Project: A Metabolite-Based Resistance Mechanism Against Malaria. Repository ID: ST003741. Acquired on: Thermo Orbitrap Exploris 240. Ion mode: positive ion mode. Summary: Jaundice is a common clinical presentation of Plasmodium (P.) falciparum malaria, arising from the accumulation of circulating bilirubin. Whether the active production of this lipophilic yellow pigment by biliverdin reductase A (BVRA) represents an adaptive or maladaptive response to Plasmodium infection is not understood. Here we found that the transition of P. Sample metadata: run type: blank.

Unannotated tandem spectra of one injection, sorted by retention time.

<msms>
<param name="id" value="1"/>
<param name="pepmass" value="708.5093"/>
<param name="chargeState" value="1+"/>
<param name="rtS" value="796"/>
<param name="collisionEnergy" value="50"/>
<productMz>76.030 95.857 383.007 394.682 495.268 551.335</productMz>
<int>575 580 585 725 786 999</int>
</msms>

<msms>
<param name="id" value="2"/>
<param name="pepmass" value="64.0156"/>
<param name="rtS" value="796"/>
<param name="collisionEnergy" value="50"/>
<productMz>48.195</productMz>
<int>999</int>
</msms>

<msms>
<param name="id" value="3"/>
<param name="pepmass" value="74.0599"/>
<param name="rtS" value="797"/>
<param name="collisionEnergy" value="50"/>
<productMz>46.065 74.060</productMz>
<int>999 60</int>
</msms>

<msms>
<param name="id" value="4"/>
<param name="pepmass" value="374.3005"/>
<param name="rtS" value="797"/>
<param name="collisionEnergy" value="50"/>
<productMz>69.075 282.826 305.799 317.856</productMz>
<int>905 779 901 999</int>
</msms>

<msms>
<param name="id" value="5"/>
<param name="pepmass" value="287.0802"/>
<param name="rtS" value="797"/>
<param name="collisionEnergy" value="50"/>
<productMz>59.916 151.980 177.068 180.081</productMz>
<int>576 609 999 993</int>
</msms>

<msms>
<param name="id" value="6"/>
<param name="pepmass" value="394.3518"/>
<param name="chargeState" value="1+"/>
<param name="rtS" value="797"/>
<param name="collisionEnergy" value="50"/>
<productMz>113.089 276.992 323.258 371.988</productMz>
<int>772 808 999 795</int>
</msms>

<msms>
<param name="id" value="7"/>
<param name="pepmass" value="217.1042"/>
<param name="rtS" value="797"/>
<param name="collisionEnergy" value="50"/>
<productMz>48.853 63.100 74.182 84.992 94.149 159.463 217.105</productMz>
<int>646 617 640 625 596 689 999</int>
</msms>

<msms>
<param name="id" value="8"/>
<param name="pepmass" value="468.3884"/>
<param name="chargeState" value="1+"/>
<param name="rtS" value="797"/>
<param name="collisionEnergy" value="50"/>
<productMz>63.643 65.256 73.412 78.536 82.965 90.442 164.197 268.088</productMz>
<int>999 942 927 874 834 920 940 852</int>
</msms>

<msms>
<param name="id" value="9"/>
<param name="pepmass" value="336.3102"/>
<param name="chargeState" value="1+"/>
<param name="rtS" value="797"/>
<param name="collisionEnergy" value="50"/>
<productMz>52.591 87.498 153.628 210.120</productMz>
<int>701 999 724 864</int>
</msms>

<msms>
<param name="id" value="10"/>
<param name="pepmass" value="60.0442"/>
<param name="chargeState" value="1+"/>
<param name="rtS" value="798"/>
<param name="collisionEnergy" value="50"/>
<productMz>42.034 43.018 60.044</productMz>
<int>22 341 999</int>
</msms>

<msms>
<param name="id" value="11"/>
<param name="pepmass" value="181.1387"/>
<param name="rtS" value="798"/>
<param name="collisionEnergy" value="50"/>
<productMz>46.060 47.995 60.058 74.078</productMz>
<int>527 609 681 999</int>
</msms>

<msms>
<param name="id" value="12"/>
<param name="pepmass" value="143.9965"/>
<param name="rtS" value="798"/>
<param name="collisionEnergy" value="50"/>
<productMz>72.081 72.428 72.502 74.046 78.481</productMz>
<int>999 255 242 268 282</int>
</msms>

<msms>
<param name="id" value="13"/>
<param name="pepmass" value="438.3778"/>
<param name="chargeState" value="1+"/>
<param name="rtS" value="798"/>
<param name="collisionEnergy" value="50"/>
<productMz>62.190 65.221 72.352 129.004 251.793 407.381</productMz>
<int>882 914 953 874 916 999</int>
</msms>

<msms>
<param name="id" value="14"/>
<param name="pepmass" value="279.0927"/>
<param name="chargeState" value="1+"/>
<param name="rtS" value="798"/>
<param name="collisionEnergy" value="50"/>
<productMz>57.086 63.941 69.753 130.197 137.295 159.369 279.091</productMz>
<int>876 829 780 802 933 998 999</int>
</msms>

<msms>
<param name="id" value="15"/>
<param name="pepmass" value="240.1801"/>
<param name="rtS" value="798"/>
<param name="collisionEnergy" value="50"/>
<productMz>55.781 63.979 92.259 146.446</productMz>
<int>914 975 999 935</int>
</msms>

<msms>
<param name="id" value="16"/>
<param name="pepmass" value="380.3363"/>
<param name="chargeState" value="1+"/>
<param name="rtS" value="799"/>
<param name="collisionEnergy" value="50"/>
<productMz>73.396 91.746 116.308 181.623</productMz>
<int>921 828 999 845</int>
</msms>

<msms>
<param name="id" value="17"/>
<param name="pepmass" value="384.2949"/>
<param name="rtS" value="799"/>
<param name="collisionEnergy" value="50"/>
<productMz>52.324 57.108 63.510 64.268 65.557 95.233 114.889</productMz>
<int>976 852 813 907 999 816 853</int>
</msms>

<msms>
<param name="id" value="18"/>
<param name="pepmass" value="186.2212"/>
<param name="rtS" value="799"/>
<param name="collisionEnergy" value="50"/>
<productMz>59.940 99.959 100.967 116.962 117.970 118.978 141.993</productMz>
<int>459 61 999 137 135 95 118</int>
</msms>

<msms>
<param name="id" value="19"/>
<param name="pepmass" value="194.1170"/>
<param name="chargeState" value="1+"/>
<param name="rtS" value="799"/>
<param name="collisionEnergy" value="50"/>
<productMz>58.065 107.049 135.044 138.995 194.117</productMz>
<int>308 248 999 75 776</int>
</msms>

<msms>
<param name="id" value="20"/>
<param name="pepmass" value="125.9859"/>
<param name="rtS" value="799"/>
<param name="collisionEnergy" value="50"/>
<productMz>64.621 65.278 84.960 105.665</productMz>
<int>778 738 999 678</int>
</msms>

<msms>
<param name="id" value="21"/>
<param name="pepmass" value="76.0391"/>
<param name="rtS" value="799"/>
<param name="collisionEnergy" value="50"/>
<productMz>40.546 40.743 63.253 74.260 76.039</productMz>
<int>331 350 330 334 999</int>
</msms>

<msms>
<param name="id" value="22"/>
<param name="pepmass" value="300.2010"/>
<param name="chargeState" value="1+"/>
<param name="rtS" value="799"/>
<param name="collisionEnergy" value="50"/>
<productMz>89.060 130.557 189.968 260.320</productMz>
<int>999 917 959 817</int>
</msms>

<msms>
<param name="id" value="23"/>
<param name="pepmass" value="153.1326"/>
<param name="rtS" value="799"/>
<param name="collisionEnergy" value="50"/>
<productMz>89.097 136.106</productMz>
<int>999 210</int>
</msms>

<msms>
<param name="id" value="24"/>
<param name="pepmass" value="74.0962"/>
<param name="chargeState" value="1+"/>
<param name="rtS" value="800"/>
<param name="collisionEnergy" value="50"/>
<productMz>46.065 74.096</productMz>
<int>102 999</int>
</msms>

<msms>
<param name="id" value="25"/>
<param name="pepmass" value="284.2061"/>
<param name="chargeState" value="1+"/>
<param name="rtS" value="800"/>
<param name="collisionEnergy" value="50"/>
<productMz>57.027 60.343 87.433 95.136 130.209 151.827 153.137</productMz>
<int>719 999 771 844 777 765 854</int>
</msms>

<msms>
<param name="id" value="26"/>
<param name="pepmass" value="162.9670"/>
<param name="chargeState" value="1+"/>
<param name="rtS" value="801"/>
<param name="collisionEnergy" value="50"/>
<productMz>52.124 68.078</productMz>
<int>938 999</int>
</msms>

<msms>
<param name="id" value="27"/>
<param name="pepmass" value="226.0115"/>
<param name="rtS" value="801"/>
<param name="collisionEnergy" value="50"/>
<productMz>67.995 84.622 88.049 94.894 162.472</productMz>
<int>843 916 939 999 865</int>
</msms>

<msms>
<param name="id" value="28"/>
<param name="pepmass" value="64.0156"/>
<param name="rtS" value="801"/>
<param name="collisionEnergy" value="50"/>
<productMz>42.901</productMz>
<int>999</int>
</msms>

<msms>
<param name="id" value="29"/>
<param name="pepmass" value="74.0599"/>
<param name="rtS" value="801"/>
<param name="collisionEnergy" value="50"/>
<productMz>46.065 74.060</productMz>
<int>999 57</int>
</msms>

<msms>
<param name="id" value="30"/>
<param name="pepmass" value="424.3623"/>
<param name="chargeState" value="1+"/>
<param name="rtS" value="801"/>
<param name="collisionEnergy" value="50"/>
<productMz>57.017 89.060 116.886 189.206</productMz>
<int>706 677 686 999</int>
</msms>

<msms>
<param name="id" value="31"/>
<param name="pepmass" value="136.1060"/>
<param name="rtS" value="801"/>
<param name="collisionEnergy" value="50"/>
<productMz>89.097 136.106</productMz>
<int>999 318</int>
</msms>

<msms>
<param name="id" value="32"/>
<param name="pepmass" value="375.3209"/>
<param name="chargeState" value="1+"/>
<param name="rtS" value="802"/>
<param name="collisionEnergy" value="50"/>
<productMz>89.242 186.216 224.764</productMz>
<int>821 999 804</int>
</msms>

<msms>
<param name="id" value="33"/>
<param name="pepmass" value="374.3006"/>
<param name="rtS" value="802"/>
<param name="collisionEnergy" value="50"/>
<productMz>52.070 86.705 108.208 170.343 180.140 180.777 213.685</productMz>
<int>983 879 999 947 908 817 975</int>
</msms>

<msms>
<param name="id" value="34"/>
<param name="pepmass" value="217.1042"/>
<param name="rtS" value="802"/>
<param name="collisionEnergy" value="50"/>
<productMz>50.951 80.853 101.452 152.151</productMz>
<int>883 961 817 999</int>
</msms>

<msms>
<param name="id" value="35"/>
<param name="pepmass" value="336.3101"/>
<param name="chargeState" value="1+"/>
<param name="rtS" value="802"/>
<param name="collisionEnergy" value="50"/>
<productMz>96.866 99.866 104.099 287.808</productMz>
<int>962 999 955 928</int>
</msms>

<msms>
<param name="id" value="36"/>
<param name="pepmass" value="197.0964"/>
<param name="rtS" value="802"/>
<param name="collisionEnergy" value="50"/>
<productMz>59.986 69.887 74.000 86.059 91.077 94.878 120.021 126.064 129.951 146.110 149.965 150.098 168.105 197.096</productMz>
<int>793 782 769 766 836 765 848 732 939 804 756 999 700 802</int>
</msms>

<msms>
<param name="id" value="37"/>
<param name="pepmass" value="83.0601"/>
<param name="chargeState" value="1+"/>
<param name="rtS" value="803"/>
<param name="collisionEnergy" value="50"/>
<productMz>42.034 83.060</productMz>
<int>999 328</int>
</msms>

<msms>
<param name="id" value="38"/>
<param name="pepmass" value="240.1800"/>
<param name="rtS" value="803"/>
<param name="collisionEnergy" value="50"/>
<productMz>52.843 83.588 94.369 105.209 161.786</productMz>
<int>756 999 827 700 828</int>
</msms>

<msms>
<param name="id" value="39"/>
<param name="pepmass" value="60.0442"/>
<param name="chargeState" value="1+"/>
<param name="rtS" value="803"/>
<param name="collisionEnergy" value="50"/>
<productMz>42.034 43.018 60.044</productMz>
<int>18 359 999</int>
</msms>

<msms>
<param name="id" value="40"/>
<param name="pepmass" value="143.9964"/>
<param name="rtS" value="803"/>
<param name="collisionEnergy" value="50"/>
<productMz>50.890 72.081 100.566</productMz>
<int>274 999 335</int>
</msms>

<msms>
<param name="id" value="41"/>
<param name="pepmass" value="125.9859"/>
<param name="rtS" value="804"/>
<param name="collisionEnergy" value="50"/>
<productMz>40.991 45.007 63.133 84.960</productMz>
<int>416 428 541 999</int>
</msms>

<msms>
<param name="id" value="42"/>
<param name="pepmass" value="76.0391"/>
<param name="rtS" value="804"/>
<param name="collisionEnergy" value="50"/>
<productMz>44.188 45.452 46.602 64.564 76.039</productMz>
<int>716 614 624 719 999</int>
</msms>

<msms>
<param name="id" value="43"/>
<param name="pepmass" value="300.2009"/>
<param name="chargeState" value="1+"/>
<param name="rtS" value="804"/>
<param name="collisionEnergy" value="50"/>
<productMz>94.801 94.811 106.042 163.090 181.944 236.620 243.467</productMz>
<int>949 932 938 857 899 927 999</int>
</msms>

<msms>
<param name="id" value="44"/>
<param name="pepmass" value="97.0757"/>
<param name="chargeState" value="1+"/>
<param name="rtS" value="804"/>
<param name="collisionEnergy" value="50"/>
<productMz>43.944 44.232 48.815 71.529 97.076</productMz>
<int>82 81 78 82 999</int>
</msms>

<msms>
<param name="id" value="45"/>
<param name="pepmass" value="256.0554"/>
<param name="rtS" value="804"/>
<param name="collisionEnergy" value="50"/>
<productMz>56.001 56.024 85.944 102.098 105.023 107.887 130.885 135.008 145.174 148.841 179.014 188.012 211.956 228.154</productMz>
<int>999 725 839 746 725 805 752 747 752 760 773 773 864 789</int>
</msms>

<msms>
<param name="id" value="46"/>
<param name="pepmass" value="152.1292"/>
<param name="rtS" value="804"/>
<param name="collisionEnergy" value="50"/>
<productMz>49.192 87.361 88.094 110.486 116.645 150.457</productMz>
<int>422 491 999 420 421 484</int>
</msms>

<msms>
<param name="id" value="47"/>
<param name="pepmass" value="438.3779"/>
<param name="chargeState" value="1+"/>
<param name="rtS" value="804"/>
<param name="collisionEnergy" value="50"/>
<productMz>78.910 79.001 151.850 342.190 431.816</productMz>
<int>999 913 973 973 882</int>
</msms>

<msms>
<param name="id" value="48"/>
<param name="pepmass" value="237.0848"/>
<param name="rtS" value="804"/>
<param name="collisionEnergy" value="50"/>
<productMz>54.824 125.158 146.140</productMz>
<int>739 999 799</int>
</msms>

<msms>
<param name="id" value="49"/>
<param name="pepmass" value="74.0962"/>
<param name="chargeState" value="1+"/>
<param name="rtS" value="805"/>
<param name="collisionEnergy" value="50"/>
<productMz>46.065 74.096</productMz>
<int>102 999</int>
</msms>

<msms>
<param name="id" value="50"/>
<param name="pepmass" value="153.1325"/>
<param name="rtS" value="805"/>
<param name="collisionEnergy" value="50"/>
<productMz>89.097 136.106</productMz>
<int>999 224</int>
</msms>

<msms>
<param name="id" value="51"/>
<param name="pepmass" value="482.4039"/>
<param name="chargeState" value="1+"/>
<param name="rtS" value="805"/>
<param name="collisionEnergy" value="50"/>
<productMz>132.669 206.279 246.141</productMz>
<int>766 999 692</int>
</msms>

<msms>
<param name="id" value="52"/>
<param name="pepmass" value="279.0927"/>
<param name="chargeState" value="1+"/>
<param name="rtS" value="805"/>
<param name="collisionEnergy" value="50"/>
<productMz>52.811 54.814 67.638 70.398 89.540 122.969 219.058</productMz>
<int>886 861 837 824 899 797 999</int>
</msms>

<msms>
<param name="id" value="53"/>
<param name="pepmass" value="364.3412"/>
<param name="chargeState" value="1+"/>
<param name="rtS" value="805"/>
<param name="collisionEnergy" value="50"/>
<productMz>92.998 94.973 154.163 312.743</productMz>
<int>935 974 999 866</int>
</msms>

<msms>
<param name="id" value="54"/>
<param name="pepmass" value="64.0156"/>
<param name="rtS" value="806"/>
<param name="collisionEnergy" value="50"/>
<productMz>46.926</productMz>
<int>999</int>
</msms>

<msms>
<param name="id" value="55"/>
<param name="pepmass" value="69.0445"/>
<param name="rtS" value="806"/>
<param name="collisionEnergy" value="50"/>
<productMz>69.045</productMz>
<int>999</int>
</msms>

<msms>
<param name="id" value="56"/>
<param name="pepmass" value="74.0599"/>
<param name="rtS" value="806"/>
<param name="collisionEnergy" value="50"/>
<productMz>46.065 74.060</productMz>
<int>999 66</int>
</msms>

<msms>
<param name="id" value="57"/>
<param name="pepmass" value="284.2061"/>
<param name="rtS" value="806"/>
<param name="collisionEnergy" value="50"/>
<productMz>51.009 110.902 117.127 231.159</productMz>
<int>999 917 903 927</int>
</msms>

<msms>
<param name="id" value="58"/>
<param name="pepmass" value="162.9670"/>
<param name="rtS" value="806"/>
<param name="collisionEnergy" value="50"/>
<productMz>41.056 41.559 61.315 85.095</productMz>
<int>927 998 999 941</int>
</msms>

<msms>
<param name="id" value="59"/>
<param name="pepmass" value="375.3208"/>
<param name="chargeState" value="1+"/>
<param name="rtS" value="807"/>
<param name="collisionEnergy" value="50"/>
<productMz>52.732 60.095 60.135 61.049 106.333 115.683 157.977 162.950 175.573 209.396</productMz>
<int>706 810 807 809 802 790 999 755 835 743</int>
</msms>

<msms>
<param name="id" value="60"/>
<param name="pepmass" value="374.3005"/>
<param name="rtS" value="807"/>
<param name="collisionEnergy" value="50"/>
<productMz>57.203 95.440 101.467 112.321 114.529 135.317 135.331</productMz>
<int>996 878 885 943 968 925 999</int>
</msms>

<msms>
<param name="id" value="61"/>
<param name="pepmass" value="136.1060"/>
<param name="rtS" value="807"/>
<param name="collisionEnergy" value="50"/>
<productMz>47.270 53.680 66.867 69.682 89.097 136.106</productMz>
<int>146 131 125 140 999 421</int>
</msms>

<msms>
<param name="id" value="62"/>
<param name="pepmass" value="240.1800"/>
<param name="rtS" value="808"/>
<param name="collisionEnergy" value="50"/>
<productMz>52.910 53.997 83.141 107.685 114.389 205.350</productMz>
<int>825 920 923 946 999 945</int>
</msms>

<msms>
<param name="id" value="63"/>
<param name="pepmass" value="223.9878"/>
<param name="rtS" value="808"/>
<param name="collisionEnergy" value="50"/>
<productMz>61.313 70.754 78.516 100.184 187.309</productMz>
<int>936 959 939 999 884</int>
</msms>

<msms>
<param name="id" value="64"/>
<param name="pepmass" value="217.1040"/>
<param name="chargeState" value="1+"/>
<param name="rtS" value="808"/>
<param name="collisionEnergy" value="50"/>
<productMz>76.454 77.468 94.219 177.444</productMz>
<int>722 678 837 999</int>
</msms>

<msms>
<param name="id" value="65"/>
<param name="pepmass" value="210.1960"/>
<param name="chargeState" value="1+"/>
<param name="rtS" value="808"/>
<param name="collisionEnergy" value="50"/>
<productMz>49.039 177.943 180.036</productMz>
<int>927 999 968</int>
</msms>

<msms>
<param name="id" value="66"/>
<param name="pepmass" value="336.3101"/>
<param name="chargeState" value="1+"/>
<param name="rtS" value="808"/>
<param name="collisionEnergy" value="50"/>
<productMz>88.938 112.863 176.843 199.161</productMz>
<int>999 890 955 857</int>
</msms>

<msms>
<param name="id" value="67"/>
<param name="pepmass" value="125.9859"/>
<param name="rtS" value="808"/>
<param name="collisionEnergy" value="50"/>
<productMz>93.560 96.682 120.922</productMz>
<int>928 944 999</int>
</msms>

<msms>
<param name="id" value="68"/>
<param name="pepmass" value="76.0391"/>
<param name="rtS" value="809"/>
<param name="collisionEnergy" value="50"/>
<productMz>41.786 42.493 43.550 44.338 45.111 49.212 50.283 50.590 51.212 53.832 56.475 58.857 67.516 68.299</productMz>
<int>871 850 847 874 912 898 999 939 855 871 890 881 931 861</int>
</msms>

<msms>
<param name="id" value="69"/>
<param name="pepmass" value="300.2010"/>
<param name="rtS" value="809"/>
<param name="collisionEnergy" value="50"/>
<productMz>50.997 78.993 86.007 95.046 99.134 101.874 103.027 154.154 155.198 187.030 221.888 228.974 254.849 297.253</productMz>
<int>985 818 999 935 859 946 992 874 878 995 873 993 832 862</int>
</msms>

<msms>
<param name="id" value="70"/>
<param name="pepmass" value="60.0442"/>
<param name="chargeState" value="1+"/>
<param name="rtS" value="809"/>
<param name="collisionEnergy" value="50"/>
<productMz>42.034 43.018 60.044</productMz>
<int>19 382 999</int>
</msms>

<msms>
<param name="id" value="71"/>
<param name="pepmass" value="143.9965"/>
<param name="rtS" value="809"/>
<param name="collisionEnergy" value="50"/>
<productMz>45.378 47.111 51.540 57.173 72.081 78.322 87.918 90.231 98.096</productMz>
<int>440 456 395 469 999 463 524 436 579</int>
</msms>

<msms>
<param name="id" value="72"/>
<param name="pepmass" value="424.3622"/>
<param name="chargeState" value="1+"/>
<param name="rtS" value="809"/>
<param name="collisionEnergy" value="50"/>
<productMz>50.006 51.593 283.870 289.017</productMz>
<int>870 961 999 944</int>
</msms>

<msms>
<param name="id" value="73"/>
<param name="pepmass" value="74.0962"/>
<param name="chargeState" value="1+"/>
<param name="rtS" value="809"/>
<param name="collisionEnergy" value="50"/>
<productMz>46.065 74.096</productMz>
<int>107 999</int>
</msms>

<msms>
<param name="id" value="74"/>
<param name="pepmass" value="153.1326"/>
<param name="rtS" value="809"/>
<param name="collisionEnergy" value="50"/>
<productMz>55.578 70.295 70.889 79.313 89.097</productMz>
<int>117 125 136 125 999</int>
</msms>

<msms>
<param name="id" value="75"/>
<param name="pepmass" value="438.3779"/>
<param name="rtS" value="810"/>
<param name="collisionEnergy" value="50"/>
<productMz>132.273 246.062 264.434 300.270</productMz>
<int>956 915 950 999</int>
</msms>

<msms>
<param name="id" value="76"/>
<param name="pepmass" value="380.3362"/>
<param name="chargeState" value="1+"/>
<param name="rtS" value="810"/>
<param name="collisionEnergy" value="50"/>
<productMz>79.126 114.906 138.472 326.471</productMz>
<int>905 832 868 999</int>
</msms>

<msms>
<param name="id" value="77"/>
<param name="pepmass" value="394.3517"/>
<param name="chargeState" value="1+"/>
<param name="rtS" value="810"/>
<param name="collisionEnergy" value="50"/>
<productMz>62.416 70.009 93.618</productMz>
<int>850 953 999</int>
</msms>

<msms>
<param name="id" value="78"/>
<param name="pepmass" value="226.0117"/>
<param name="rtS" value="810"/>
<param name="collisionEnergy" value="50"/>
<productMz>50.641 68.604 94.988 102.719 154.139 194.957</productMz>
<int>782 797 928 999 855 846</int>
</msms>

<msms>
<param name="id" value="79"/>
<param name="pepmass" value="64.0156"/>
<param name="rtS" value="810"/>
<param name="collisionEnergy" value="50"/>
<productMz>44.985 48.262 52.826</productMz>
<int>999 910 912</int>
</msms>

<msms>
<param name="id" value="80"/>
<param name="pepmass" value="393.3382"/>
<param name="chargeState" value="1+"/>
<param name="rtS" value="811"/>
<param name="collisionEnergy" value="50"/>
<productMz>76.023 162.447 203.520 312.419 322.252 380.167</productMz>
<int>227 247 280 210 999 264</int>
</msms>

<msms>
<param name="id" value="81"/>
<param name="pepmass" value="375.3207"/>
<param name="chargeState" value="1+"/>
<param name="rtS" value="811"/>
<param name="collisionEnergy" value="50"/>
<productMz>68.369 79.007 87.395 98.484 119.474 153.907 178.340</productMz>
<int>810 999 822 794 734 775 811</int>
</msms>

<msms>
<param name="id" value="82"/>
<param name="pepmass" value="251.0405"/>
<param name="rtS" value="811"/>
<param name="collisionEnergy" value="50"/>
<productMz>59.049 77.027 143.848 227.966</productMz>
<int>999 856 674 690</int>
</msms>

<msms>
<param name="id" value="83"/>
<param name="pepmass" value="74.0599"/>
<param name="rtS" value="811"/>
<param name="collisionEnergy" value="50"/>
<productMz>46.065 74.060</productMz>
<int>999 51</int>
</msms>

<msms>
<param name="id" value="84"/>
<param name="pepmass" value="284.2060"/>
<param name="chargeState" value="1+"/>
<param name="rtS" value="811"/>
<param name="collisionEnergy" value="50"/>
<productMz>52.003 59.064 63.026 73.061 73.922 84.932 92.008 103.119 103.894 221.954 227.903 238.016 248.075 262.717</productMz>
<int>797 806 794 795 892 848 851 844 803 864 839 999 798 878</int>
</msms>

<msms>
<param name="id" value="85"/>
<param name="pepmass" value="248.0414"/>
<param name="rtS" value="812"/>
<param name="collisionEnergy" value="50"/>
<productMz>60.853 68.562 101.797 137.860 176.663</productMz>
<int>792 764 999 784 869</int>
</msms>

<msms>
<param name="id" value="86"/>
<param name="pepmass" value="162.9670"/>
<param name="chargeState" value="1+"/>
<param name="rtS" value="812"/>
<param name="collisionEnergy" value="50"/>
<productMz>51.670 51.780 86.177 132.238 156.932</productMz>
<int>999 805 874 784 883</int>
</msms>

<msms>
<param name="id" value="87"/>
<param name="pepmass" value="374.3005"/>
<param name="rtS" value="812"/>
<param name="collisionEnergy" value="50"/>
<productMz>56.529 58.351 93.878 118.643 121.910 142.744 194.289</productMz>
<int>913 836 888 999 840 833 911</int>
</msms>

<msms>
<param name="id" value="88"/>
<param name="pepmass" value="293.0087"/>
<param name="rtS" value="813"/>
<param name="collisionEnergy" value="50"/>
<productMz>50.514 53.185 90.070 116.636 268.288</productMz>
<int>773 911 955 999 884</int>
</msms>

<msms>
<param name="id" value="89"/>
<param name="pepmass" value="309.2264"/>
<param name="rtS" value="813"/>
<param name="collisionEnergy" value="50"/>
<productMz>55.753 57.370 59.049 63.828 69.988 86.971 96.525</productMz>
<int>678 795 999 734 769 737 706</int>
</msms>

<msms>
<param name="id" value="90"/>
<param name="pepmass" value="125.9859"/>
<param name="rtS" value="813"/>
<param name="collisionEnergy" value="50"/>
<productMz>58.240 84.960 87.472 91.199 112.550 118.818</productMz>
<int>615 999 636 562 580 700</int>
</msms>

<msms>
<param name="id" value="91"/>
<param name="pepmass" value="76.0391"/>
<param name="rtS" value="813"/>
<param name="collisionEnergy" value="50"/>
<productMz>45.293 55.782 69.961 76.039</productMz>
<int>603 517 467 999</int>
</msms>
